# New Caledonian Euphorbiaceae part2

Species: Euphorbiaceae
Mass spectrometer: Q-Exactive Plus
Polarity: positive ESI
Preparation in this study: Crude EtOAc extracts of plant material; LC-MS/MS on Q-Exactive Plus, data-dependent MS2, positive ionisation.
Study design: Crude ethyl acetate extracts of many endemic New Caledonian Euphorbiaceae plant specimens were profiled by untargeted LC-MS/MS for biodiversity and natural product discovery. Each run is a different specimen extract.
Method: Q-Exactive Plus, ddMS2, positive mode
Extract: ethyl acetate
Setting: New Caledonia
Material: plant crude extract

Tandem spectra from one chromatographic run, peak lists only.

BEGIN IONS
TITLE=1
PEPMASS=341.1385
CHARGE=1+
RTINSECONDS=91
341.1381 5
323.1277 14
311.1265 6
308.1037 8
296.1040 14
293.0814 5
292.1054 8
291.1013 53
283.0949 4
280.1068 4
279.1011 19
277.0852 5
276.0778 12
265.0860 5
264.0772 4
263.1061 27
261.0909 5
259.0750 6
251.1065 11
248.0824 8
247.0751 8
231.0808 12
219.0808 7
217.0857 19
203.0853 6
199.0757 6
189.0910 19
188.0800 4
187.0753 39
175.0752 7
174.0676 8
157.0649 6
151.0756 6
137.0597 100
129.0700 6
109.0650 5
END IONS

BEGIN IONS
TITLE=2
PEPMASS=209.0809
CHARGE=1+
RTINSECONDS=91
209.0807 28
203.9384 8
194.0575 7
191.0703 9
185.9279 3
181.0863 8
178.0588 7
177.0546 100
176.0468 4
163.0750 5
163.0387 4
159.0441 21
153.0909 8
150.0630 6
149.0597 82
148.0520 6
147.0443 3
145.0284 7
139.0756 3
138.0677 9
134.0362 5
131.0492 22
125.0599 10
121.0649 55
117.0337 4
107.0500 7
106.0416 29
103.0546 14
97.0651 4
95.0496 4
93.0703 10
93.0339 15
91.0546 11
85.0288 4
75.0446 5
55.0186 5
END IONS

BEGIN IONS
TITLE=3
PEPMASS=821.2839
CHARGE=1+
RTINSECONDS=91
464.1601 11
463.1572 100
382.1181 4
381.1155 33
319.1155 10
287.0887 20
267.0827 8
266.0758 39
236.0658 5
206.0505 3
205.0471 54
63.9564 5
63.9526 5
END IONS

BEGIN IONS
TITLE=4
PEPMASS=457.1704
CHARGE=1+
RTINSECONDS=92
311.0948 4
296.0816 4
295.0780 100
279.0850 5
277.0674 4
271.0959 3
271.0610 4
263.0531 24
249.0892 3
237.0915 4
235.9766 4
235.8129 3
229.0499 4
195.0811 4
177.0547 3
167.9279 3
165.0906 4
151.0381 6
139.0396 6
109.0289 4
95.0497 4
70.9305 3
59.0499 3
END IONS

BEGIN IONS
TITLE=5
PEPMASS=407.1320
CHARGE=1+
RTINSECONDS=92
407.1314 100
389.1205 34
375.1074 2
359.1069 2
303.0830 1
283.0970 2
265.0854 1
223.1125 1
213.0903 1
199.0764 1
177.0540 2
163.1617 1
149.0599 2
139.0392 1
137.0599 2
123.0440 2
111.0441 1
END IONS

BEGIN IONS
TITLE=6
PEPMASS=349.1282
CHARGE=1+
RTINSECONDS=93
319.1176 14
255.1009 33
245.1172 20
231.1013 12
229.1230 17
227.1066 100
213.0905 15
213.0546 14
209.0960 15
199.1116 39
193.0496 28
187.0752 19
181.1008 20
177.0547 17
171.1165 19
169.1015 12
165.0552 19
164.0467 12
163.0388 22
161.0597 16
159.0804 13
157.1010 18
153.0549 13
149.0596 16
143.0857 15
137.0598 19
137.0235 14
123.0442 15
121.0649 15
119.0855 13
109.0653 19
107.0858 14
95.0496 38
93.0703 12
81.0705 18
67.0547 16
END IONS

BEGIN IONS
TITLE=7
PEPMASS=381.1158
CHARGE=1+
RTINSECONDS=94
381.1151 59
343.0447 3
337.1250 4
321.1992 3
319.1146 35
301.1065 3
288.0911 4
287.0887 100
207.0646 4
182.0528 5
167.0709 4
END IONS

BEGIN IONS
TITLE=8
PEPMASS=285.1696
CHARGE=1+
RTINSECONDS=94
267.1588 15
249.1480 46
231.1377 34
224.9268 15
221.1535 41
213.1275 14
203.1430 54
189.1275 12
189.0909 21
187.1479 29
185.1326 37
175.1484 24
163.1114 30
161.1324 31
161.0961 76
159.1166 26
157.1012 16
147.1165 21
147.0804 16
145.1012 100
143.0854 32
135.1170 51
133.1007 27
131.0860 24
121.1014 25
121.0650 18
119.0857 27
109.0650 12
107.0859 29
105.0697 24
95.0858 15
93.0701 36
87.0445 85
81.0703 15
71.0496 14
69.0339 19
END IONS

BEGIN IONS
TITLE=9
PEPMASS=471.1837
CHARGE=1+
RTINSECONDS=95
471.1835 99
441.1730 18
440.1659 8
309.1313 5
277.1046 13
259.0784 22
235.0917 17
234.0861 100
219.0623 6
203.0527 9
202.0444 5
201.0367 8
189.0527 4
185.0419 17
157.0473 4
113.0212 13
112.0132 5
95.0106 7
83.0108 4
END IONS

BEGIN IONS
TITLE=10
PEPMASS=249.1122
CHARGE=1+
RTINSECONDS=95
249.1119 100
231.1018 22
221.1170 7
219.1012 6
218.0920 6
217.0844 5
216.0780 16
206.0933 5
205.0853 6
204.0780 36
203.0700 7
199.0748 11
189.0908 29
188.9245 8
188.0807 5
187.0752 55
175.0750 5
173.0598 8
171.0804 19
170.9138 5
170.0723 11
169.0769 7
161.0960 27
159.0804 74
157.0647 18
153.0698 5
145.0650 9
144.0574 7
143.0856 13
141.0696 8
133.0647 7
131.0855 35
129.0699 21
128.0618 6
105.0700 5
81.0703 6
END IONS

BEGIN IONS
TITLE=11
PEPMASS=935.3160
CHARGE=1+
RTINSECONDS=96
480.1561 11
479.1524 100
462.1444 3
461.1413 23
449.1420 4
435.1650 4
433.1487 2
417.1556 6
371.1093 8
317.0992 3
241.0683 6
217.0834 4
185.0422 6
END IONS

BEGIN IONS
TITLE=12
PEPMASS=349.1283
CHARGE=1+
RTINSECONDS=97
319.1168 18
273.1115 15
255.1017 30
245.1167 30
229.1228 24
227.1065 100
213.0907 21
209.0962 18
199.1115 47
193.0495 33
189.0548 14
187.0748 17
185.0962 20
181.1014 25
177.0548 26
175.0754 15
173.0959 14
173.0597 14
171.1173 17
165.0545 14
163.0387 23
161.0599 25
159.0804 16
157.1010 20
149.0598 30
143.0856 16
137.0598 19
123.0441 19
121.0649 24
119.0858 16
109.0649 20
107.0857 20
105.0702 14
95.0496 45
81.0705 14
67.0548 19
END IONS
